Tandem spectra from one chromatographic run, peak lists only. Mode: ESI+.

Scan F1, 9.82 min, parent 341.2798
132.0739 14
210.1602 11
269.2232 28
283.2355 9
291.2393 16
309.2574 100
310.0417 3
323.2213 3

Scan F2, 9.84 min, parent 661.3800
171.2003 9
455.4615 8
531.4810 7
543.4459 9
549.5533 10
571.4174 7
573.3731 9
587.5803 12
600.2735 9
601.4605 41
602.4535 8
603.4333 20
617.4066 10
625.7866 8
629.3256 22
643.6156 44
644.5327 46
653.0676 100

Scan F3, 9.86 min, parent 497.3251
253.2259 10
295.1887 10
363.2171 13
367.2798 7
379.3820 8
403.3838 7
409.2453 10
410.2917 87
421.3909 12
423.3544 6
437.2372 45
439.4159 28
451.3149 7
453.2881 8
461.3381 8
465.3458 24
479.3808 100
480.4302 39

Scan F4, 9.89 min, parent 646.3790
201.1460 4
329.2334 2
401.2765 11
511.4217 2
529.3516 21
583.4883 5
600.5175 3
601.4211 100
628.3246 2

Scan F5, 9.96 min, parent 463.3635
376.2643 100
377.2855 3
390.3983 2
407.1820 4
417.3465 3
431.2467 3
445.2667 13
446.2578 28
463.3590 9

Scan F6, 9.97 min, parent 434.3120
98.9840 8
106.8891 6
109.1012 5
115.0749 79
129.0904 68
226.9776 3
249.1579 11
264.7714 5
313.3599 4
319.2990 18
334.7249 8
350.2416 62
375.7475 4
376.2578 100
416.2883 70
434.3120 38

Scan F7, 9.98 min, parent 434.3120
210.2344 2
323.1028 3
332.3043 2
334.6981 7
350.3583 2
357.3023 4
374.2928 2
376.3885 36
384.7892 2
389.3080 2
402.3283 2
415.4146 2
416.3528 79
417.2736 100
418.0336 5

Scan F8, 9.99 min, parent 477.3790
102.0399 100
135.0672 3
209.0605 65
249.9497 3
309.2517 4
364.3234 8
365.3405 5
376.2744 24
390.3670 22
403.3112 3
417.2548 5
419.2817 4
433.3170 3
439.3925 4
445.2680 8
458.6552 5
459.3334 24
460.2895 20

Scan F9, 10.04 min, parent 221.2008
99.0464 4
121.1434 3
125.0902 3
135.1439 8
147.1179 4
149.0579 7
151.1488 6
161.1170 9
163.1758 14
165.0898 16
179.2176 5
189.1422 4
193.1227 7
203.1510 100
204.0690 7

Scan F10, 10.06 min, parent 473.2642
105.0696 100
106.8889 6
119.0483 6
119.0846 13
149.0226 19
150.0257 6
181.0868 5
193.0481 6
212.1851 5
221.1521 7
233.1483 7
255.1210 6
302.1786 7
372.2191 15
386.0939 8

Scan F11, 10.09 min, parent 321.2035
245.1683 100
289.1688 4
291.1824 11
303.2471 8

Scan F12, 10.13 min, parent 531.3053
376.3100 64
387.2600 15
399.2850 17
420.9891 15
455.4012 36
469.4721 15
471.2663 51
473.2343 48
485.5108 17
487.3361 20
495.2751 28
496.1712 22
499.3893 66
512.5806 14
513.3461 100
514.2636 63
515.3600 17
522.6144 17

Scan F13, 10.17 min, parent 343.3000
210.1848 3
211.1880 6
212.1906 5
240.2313 100
284.2403 4
285.2434 8
311.2589 4

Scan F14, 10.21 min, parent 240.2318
127.1252 4
136.1677 3
137.1199 4
164.1702 17
167.1883 7
168.2052 6
180.1811 11
181.1738 64
182.2186 8
184.1884 7
187.2305 2
194.2188 8
205.1531 4
208.2236 2
222.2314 100
223.2554 29

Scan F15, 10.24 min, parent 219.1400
109.0216 2
121.1078 5
123.0323 7
133.1164 3
135.1421 13
145.1812 7
149.1496 28
159.0529 11
161.2044 18
163.1632 29
175.1768 5
177.1277 18
189.1947 2
191.1676 20
192.1523 5
201.1181 100
202.0880 4

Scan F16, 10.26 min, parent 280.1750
89.0380 33
145.0602 100
145.9703 4
151.0050 22
151.8547 6
205.1916 6
206.2545 8
207.1465 23
220.1456 5
222.2161 4
224.2766 5
232.2657 9
234.2590 6
248.2359 7
261.0952 5
262.2455 50
263.1370 82
263.8164 5

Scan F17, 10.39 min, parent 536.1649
147.0651 4
149.0444 62
167.0549 18
221.0834 12
223.0627 9
225.0421 8
239.0941 6
281.0503 59
299.0609 100
326.9646 7
341.0170 8
344.9751 34
355.0688 3
359.0273 14
415.0352 18

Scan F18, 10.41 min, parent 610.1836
149.0443 18
167.0551 4
221.0834 25
225.0419 2
239.0940 18
266.9978 4
281.0503 13
285.0088 27
299.0609 21
344.9755 4
355.0686 100
373.0786 2
400.9834 11
415.0352 10
418.9937 7
489.0537 2

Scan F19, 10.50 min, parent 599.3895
158.9990 3
166.1910 5
184.1601 54
216.1125 46
298.2004 100
299.0219 5
302.2024 26
327.2806 3
385.3635 21
459.3352 7
467.4862 33
499.3524 73
500.3121 2
523.4598 3
539.4510 3
541.4958 3
542.8225 4
581.3316 11

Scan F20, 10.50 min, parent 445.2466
123.1165 5
149.0226 12
149.0446 7
150.0260 7
193.0485 36
194.0520 30
216.1227 5
217.0847 9
218.0886 13
230.1379 9
262.1151 6
341.0167 9
342.0680 12
359.0274 18
359.0755 7
360.0782 23
371.2389 5
428.1403 100

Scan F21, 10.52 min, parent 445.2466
341.0469 3
385.2304 2
413.3809 2
427.4820 14
428.2196 100
429.1498 60

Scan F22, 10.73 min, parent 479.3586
102.1274 19
103.1308 9
161.0357 9
163.0512 26
165.0671 4
179.0461 23
181.0250 7
193.0616 49
245.0925 3
308.1954 15
313.1186 10
367.0689 7
369.1813 27
374.2427 11
392.2527 28
402.2368 3
423.1318 100
447.1675 7

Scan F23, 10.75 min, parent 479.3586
367.1753 3
369.2051 3
391.3043 2
392.2679 100
393.1118 3
421.4351 3
423.1175 65
424.1106 4
443.4030 2
447.1678 12
461.3416 11
462.3157 4

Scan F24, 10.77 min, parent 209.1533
109.0531 5
123.0427 16
125.0463 7
126.0046 2
139.0365 9
149.1319 7
151.1826 13
153.0773 18
163.1251 31
165.1825 22
167.1393 13
173.1394 5
181.1830 15
191.1107 100
191.8245 4

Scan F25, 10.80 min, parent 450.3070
94.0931 2
106.8944 2
135.0800 2
209.1162 8
265.1739 2
308.1957 59
374.2421 44
376.2551 3
377.2613 18
392.2526 100
432.3090 2

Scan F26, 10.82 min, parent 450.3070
376.3001 9
377.3646 7
390.2890 2
392.2753 100
393.2316 3
418.3254 4
431.3801 2
432.4004 12
433.3333 9

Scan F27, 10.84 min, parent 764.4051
287.2320 8
301.1738 41
315.2067 11
487.3211 59
501.3610 71
579.6782 6
615.3549 5
629.4309 9
687.4485 100
746.5776 5
747.5527 10
755.7998 3

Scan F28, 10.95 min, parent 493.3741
102.1051 60
118.1478 2
338.4059 2
380.3306 27
381.3702 11
392.2943 100
393.3128 2
417.2343 4
433.3220 6
434.4622 3
435.4064 6
437.3380 2
447.2997 3
461.4283 3
474.7287 3
475.4269 17
476.3623 12

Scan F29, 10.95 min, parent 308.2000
102.0911 10
123.0550 5
207.1120 100
224.1385 71
225.1225 3
234.1229 3
290.1861 8
291.1697 3
308.1960 86

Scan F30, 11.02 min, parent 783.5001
392.2821 100
655.3832 10
663.5895 9
675.8516 13
685.5205 8
686.7776 9
698.0763 12
707.5684 7
709.5862 10
716.5508 10
723.5129 14
724.6394 13
725.4907 11
750.6003 10
759.1545 9
765.3839 45
766.4152 32
775.0087 16

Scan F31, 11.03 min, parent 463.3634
147.1168 5
164.9201 2
275.0074 48
308.1809 2
343.1298 5
351.0381 30
374.2396 3
376.2584 50
407.1003 100

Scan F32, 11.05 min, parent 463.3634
376.2623 27
387.3613 2
403.2325 4
405.2964 5
407.1095 100
408.0559 3
427.3726 2
428.2461 3
431.2711 5
445.2943 16
446.1744 24
455.1203 2

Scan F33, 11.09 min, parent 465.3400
207.1118 6
308.1957 100
374.2423 40
392.2526 32

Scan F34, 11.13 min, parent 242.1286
77.0431 5
105.0066 9
123.1652 4
136.0313 4
139.1558 12
149.1511 4
156.9683 5
166.1308 6
172.1880 5
181.1486 6
182.1337 7
183.2010 18
196.0708 14
198.2149 5
200.1273 5
206.1587 17
224.1519 100
225.1087 27

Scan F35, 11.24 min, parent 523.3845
132.0967 100
323.2326 4
392.3542 12
393.3155 7
394.4460 4
421.3157 5
435.4079 5
436.3508 9
447.3225 5
463.3274 14
465.4385 11
479.3520 5
487.4019 4
491.4336 11
493.2473 4
505.3082 70
506.2257 21
507.0716 9

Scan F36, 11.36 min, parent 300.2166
98.9333 4
142.0040 3
149.1906 5
155.9412 3
173.1486 3
192.9661 5
207.2124 9
220.2324 3
228.2762 6
230.2579 6
244.1616 50
257.3208 5
264.2263 9
268.3029 7
272.2953 4
280.2805 4
282.2781 49
283.3031 100

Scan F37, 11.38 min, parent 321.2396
151.1143 4
182.9861 2
221.1020 22
245.2170 6
247.1683 4
251.1441 100
251.8739 6
261.2491 4
263.2559 4
265.2221 4
275.3256 2
279.1946 5
285.1331 3
289.3019 3
291.2369 5
303.2090 36

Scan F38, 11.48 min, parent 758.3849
111.0437 12
129.0542 12
132.0438 4
133.0854 8
147.0646 4
149.0442 8
183.1006 7
199.1683 100
201.1111 21
221.0831 5
225.0417 4
281.0501 8
299.0606 13
323.1378 21
341.0164 5
355.0676 5
359.0270 8
415.0350 6

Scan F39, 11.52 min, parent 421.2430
319.2305 100
320.2063 4
337.2298 18
375.2883 7
376.3150 25
403.3312 8
404.3430 2

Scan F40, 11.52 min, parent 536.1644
144.1377 4
147.0651 3
149.0443 48
167.0548 15
221.0833 10
223.0627 11
225.0415 4
239.0939 6
281.0502 59
299.0607 100
326.9643 5
341.0165 8
344.9749 21
355.0687 3
359.0272 15
415.0350 45
503.1057 3

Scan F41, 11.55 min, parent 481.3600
90.1188 70
139.9908 34
191.9650 39
230.1465 46
259.3214 34
261.1126 40
261.2904 34
395.9028 38
481.3671 100

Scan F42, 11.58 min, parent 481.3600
363.1684 2
392.2711 22
393.2719 91
394.2688 100
421.3307 5
423.4382 2
445.3246 2
449.2776 3
463.4146 11
464.3676 3
472.3866 4

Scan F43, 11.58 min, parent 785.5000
101.0595 90
102.0629 11
106.8911 7
111.0441 13
115.0751 49
116.0785 12
120.9657 12
133.0854 28
183.1011 9
184.0729 9
201.1081 7
207.9973 100
227.1998 52
255.1585 14
301.1632 20
302.1664 14
578.5197 26
600.5016 15

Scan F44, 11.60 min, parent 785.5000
208.0536 14
392.4285 12
393.3971 39
394.4009 23
501.4583 12
502.4009 35
600.7492 12
687.6199 13
708.5175 35
724.2673 14
725.4449 11
727.4108 11
741.5706 14
753.6598 18
767.6564 26
768.5870 60
769.3519 75
777.2001 100

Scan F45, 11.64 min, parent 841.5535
207.9436 7
585.3773 7
654.7855 11
656.1257 20
656.7913 100
674.5769 8
713.4298 6
723.5533 8
747.4550 8
755.0094 7
781.6741 7
782.3038 7
783.6771 10
805.7388 10
806.5638 13
809.5918 16
823.8259 30
824.7053 90

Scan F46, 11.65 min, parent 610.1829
147.0654 2
149.0442 49
167.0548 14
221.0833 48
225.0419 8
239.0938 34
266.9979 13
268.9778 4
281.0501 27
285.0086 100
299.0606 46
326.9645 4
339.0369 3
344.9748 15
355.0683 81
400.9829 25
415.0349 7
418.9939 16

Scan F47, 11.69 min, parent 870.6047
264.8148 22
577.5850 24
685.6986 96
783.7612 48
784.7273 30
785.4554 43
803.7052 70
806.4758 30
808.6959 24
821.7657 25
835.6775 41
838.5819 51
839.6854 47
852.5707 28
853.5605 22
855.4163 35
861.5923 56
870.6045 100

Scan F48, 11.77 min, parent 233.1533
119.1466 2
121.1447 4
135.1346 9
149.1188 17
161.1406 3
163.1984 24
165.2109 3
173.2192 6
175.1214 13
177.1054 24
187.2388 10
189.1543 6
191.1778 21
205.2180 27
215.1675 100
216.1660 7

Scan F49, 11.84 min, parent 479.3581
93.8941 3
103.1297 3
248.3139 2
274.6964 3
308.1957 67
333.6761 3
336.7794 3
374.2430 36
392.2531 100
460.7350 4
470.2676 2

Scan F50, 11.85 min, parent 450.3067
91.0844 2
273.7971 2
308.1951 56
374.2424 34
392.2528 100

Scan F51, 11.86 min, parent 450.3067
376.2495 3
391.3491 2
392.2879 100
393.1478 4
418.2841 4
431.4180 2
432.3340 8
433.2472 4

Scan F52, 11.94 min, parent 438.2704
92.1030 3
96.0810 5
106.8932 4
172.1672 4
291.1934 12
298.1999 7
308.1960 33
309.1991 66
334.3335 3
337.1824 5
338.2305 30
374.2515 6
375.2467 45
392.2538 11
393.2559 100

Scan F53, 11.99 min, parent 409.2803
149.0679 3
187.1286 9
255.2710 5
273.2493 3
287.1318 5
305.2745 3
311.2196 12
333.4115 4
336.2830 16
349.2748 17
351.4238 10
363.3181 13
365.3022 3
367.3640 6
373.4226 10
377.3060 16
391.3108 100
392.2881 17

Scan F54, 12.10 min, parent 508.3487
116.1427 8
123.9947 7
135.0797 28
166.8803 7
173.0953 9
175.9473 23
223.1321 100
242.9325 12
276.2310 9
309.2014 13
344.0250 8
345.0101 15
390.2287 8
409.1405 7
426.9843 17
441.8303 10
489.9494 19
490.9435 66

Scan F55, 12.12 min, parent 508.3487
223.1013 16
421.3272 3
448.1991 3
450.3255 4
490.3737 14
491.3367 100
492.1965 2

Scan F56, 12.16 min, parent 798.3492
394.1650 7
407.1602 25
409.1884 10
422.1834 14
532.2117 6
533.2196 10
545.2062 7
546.1894 6
561.2146 7
574.1983 14
588.2114 10
589.2193 16
638.2679 7
649.2328 7
666.2598 20
677.2374 7
679.2409 48
694.2651 100

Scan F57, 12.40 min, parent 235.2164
111.0767 3
113.0756 9
118.1406 8
123.0848 4
135.0793 18
137.0921 5
149.1046 8
151.1047 9
163.1431 3
165.0701 11
175.1526 9
177.1352 6
179.0770 14
189.0728 10
193.2291 5
203.1712 5
207.1886 11
217.1527 100

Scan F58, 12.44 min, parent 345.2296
136.0692 4
210.2062 100
223.1939 5
226.2251 16
229.1114 2
271.2552 3
285.0123 3
291.3000 25
292.2704 6
299.2478 2
309.2943 56
310.1645 3
313.3001 5
327.2375 28
328.2637 22

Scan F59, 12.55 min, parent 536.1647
147.0650 3
149.0444 49
167.0549 14
221.0835 10
223.0629 10
225.0419 3
239.0939 7
281.0504 57
299.0609 100
326.9641 4
341.0167 8
344.9752 20
355.0688 2
359.0275 16
415.0353 46
503.1056 3

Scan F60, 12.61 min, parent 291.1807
149.1066 4
163.1834 3
169.1706 8
177.2000 2
179.0335 26
191.2153 2
193.1463 5
203.0536 5
207.1552 3
221.1677 55
231.2119 3
233.2514 5
235.0495 100
249.2085 8
259.2241 22
263.2738 8
273.1682 43
274.1478 5

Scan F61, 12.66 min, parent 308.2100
88.0844 6
105.0145 10
138.1056 9
155.1955 11
178.1649 29
207.1953 30
220.2288 6
224.2424 18
225.1925 16
239.1927 15
247.7832 6
252.3105 42
253.0320 5
261.2741 7
277.2957 21
290.2731 100
291.3046 57
292.2711 7

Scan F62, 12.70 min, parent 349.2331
123.1338 5
149.0143 18
181.1522 5
189.1830 4
199.1387 4
201.1411 4
219.2253 4
233.2324 5
247.1427 6
259.2801 3
265.3103 9
289.1652 8
291.2592 16
293.2334 5
303.3001 5
317.2748 14
331.2530 100
332.3231 14

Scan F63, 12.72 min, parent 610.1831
149.0442 16
167.0548 4
221.0833 25
225.0417 3
239.0938 16
266.9981 3
281.0502 13
285.0086 28
299.0607 22
344.9747 5
355.0684 100
400.9831 11
415.0350 11
418.9939 7
489.0538 2

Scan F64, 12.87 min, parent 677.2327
343.2035 8
357.2817 7
450.2221 5
493.4341 5
564.5671 7
565.5103 11
597.5720 5
601.3931 5
617.3555 9
619.5750 7
621.4818 6
633.4029 7
641.7240 5
645.4492 12
658.8228 6
659.6677 40
660.5468 22
668.5927 100

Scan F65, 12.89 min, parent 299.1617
169.0995 23
177.1669 25
187.1851 7
197.2208 24
199.0902 50
201.1494 7
211.1930 7
217.1803 7
225.0528 13
229.1999 16
237.2112 7
239.1492 14
243.2201 12
253.2725 16
257.1421 18
267.2565 7
271.2574 17
281.3025 100

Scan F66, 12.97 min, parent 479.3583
341.3819 4
361.2551 2
365.3620 3
366.3714 5
367.3948 3
391.4689 3
392.2901 100
405.3986 3
419.3705 11
421.3790 19
422.1513 2
443.4147 2
447.3101 5
461.3945 29
462.4019 8

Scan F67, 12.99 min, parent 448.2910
346.2428 2
364.3106 2
388.3228 6
389.2833 3
390.2825 100
392.3376 8
393.1906 5
402.2018 4
406.2808 4
413.3831 4
416.3279 4
419.9538 3
430.3132 27
431.3610 19
432.2061 14

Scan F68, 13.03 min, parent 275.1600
135.0920 7
149.1367 13
173.1607 6
175.1232 7
177.2235 8
189.1512 7
201.2080 13
203.2219 7
205.2156 17
217.1554 12
219.1373 36
229.2101 25
231.2420 6
233.2552 21
243.2325 6
247.1580 15
257.1630 100
258.1426 17

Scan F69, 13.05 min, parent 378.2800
106.8945 14
116.8461 12
140.1060 15
149.0593 19
154.1219 25
174.8119 13
176.2230 14
212.1641 21
266.1851 100
289.0782 15
294.1832 28
295.1929 19
360.2519 52
361.2853 16
364.9097 13
367.8984 15

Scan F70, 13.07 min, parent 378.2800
149.1246 7
212.1906 9
266.2284 21
277.1925 6
289.3421 11
303.2480 6
306.0625 10
308.2702 9
318.3502 9
319.2907 6
320.3137 9
322.0897 8
333.2400 9
337.1118 6
343.3926 12
346.2931 17
360.1980 100
361.2249 64

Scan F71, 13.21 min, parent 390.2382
223.1386 4
306.2478 100
307.1939 19
362.3159 6
372.3282 2

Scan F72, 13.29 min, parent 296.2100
140.1569 8
169.1392 2
212.1701 3
223.2359 15
226.2829 7
236.2692 5
252.2003 2
254.3067 5
260.3053 3
278.2527 39
279.2578 100

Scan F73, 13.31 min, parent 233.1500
109.1276 7
111.0894 12
137.1822 11
145.0606 5
149.0856 52
163.1638 49
173.2035 11
175.1515 17
176.2087 3
177.1465 83
177.9544 6
187.2339 10
189.2284 10
191.1899 40
191.9488 6
201.1695 5
205.2165 31
215.1826 100

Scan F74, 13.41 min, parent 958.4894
101.0594 30
106.0648 4
111.0437 87
129.0541 75
132.0438 44
147.0647 12
150.0546 8
183.1007 51
201.1110 100
225.1007 5
255.1582 16
269.0909 7
277.0602 3
323.1377 73
335.1385 13
341.1465 5
401.2164 4
407.1906 4

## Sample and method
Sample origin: Homo sapiens
Mass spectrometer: LTQ Orbitrap Velos
Sample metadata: method: lipidomics LC-MS/MS, HSST3 column, positive mode; treatment: icMERS-CoV infection; time: 0 h; material: primary lung fibroblasts
Title: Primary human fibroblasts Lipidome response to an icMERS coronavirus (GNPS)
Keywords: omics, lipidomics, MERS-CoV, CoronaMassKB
